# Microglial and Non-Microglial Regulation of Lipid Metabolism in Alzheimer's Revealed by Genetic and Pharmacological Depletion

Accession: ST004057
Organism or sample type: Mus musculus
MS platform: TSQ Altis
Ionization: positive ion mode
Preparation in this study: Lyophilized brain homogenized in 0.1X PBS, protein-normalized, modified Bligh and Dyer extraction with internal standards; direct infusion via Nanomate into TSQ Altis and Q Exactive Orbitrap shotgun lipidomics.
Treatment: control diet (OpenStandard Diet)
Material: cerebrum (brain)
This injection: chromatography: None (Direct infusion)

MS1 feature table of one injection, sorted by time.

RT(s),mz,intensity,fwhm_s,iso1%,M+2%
44,964.0,2.2e4,6,-,-
44,959.9,1.9e4,7,-,-
44,671.9,1.8e4,8,-,-
44,825.2,1.7e4,7,-,-
44,627.8,1.6e4,5,-,-
45,871.8,5.6e4,4,-,-
45,505.3,5.4e4,3,-,-
45,975.5,5.3e4,4,-,-
45,712.3,4.5e4,4,-,-
45,591.4,4.3e4,10,-,-
45,801.2,4.2e4,4,-,-
45,550.3,3.7e4,12,-,-
45,901.7,3.6e4,3,-,-
45,506.3,3.4e4,4,-,-
45,959.3,2.8e4,5,-,-
45,991.2,2.7e4,8,77,-
45,605.8,2.6e4,4,-,-
45,947.5,2.5e4,6,-,-
45,916.8,2.5e4,4,-,-
45,533.7,2.1e4,6,-,-
45,504.3,1.7e4,6,-,-
45,699.1,1.6e4,6,-,-
45,904.2,1.6e4,6,-,-
46,866.0,5.7e4,3,-,-
46,517.5,5.3e4,6,-,-
46,547.3,4.5e4,9,57,-
46,910.6,4.2e4,6,-,-
46,670.4,4.1e4,7,-,-
46,880.2,4.0e4,6,-,-
46,636.5,3.9e4,16,-,-
46,667.3,3.5e4,9,64,-
46,562.2,3.4e4,6,-,-
46,717.1,3.3e4,5,-,-
46,758.1,2.7e4,11,-,-
46,503.3,2.2e4,4,-,-
46,561.7,8.9e3,7,-,-
47,986.6,5.6e4,6,-,-
47,573.5,5.2e4,5,-,-
47,745.4,5.1e4,6,-,-
47,559.6,5.0e4,7,-,-
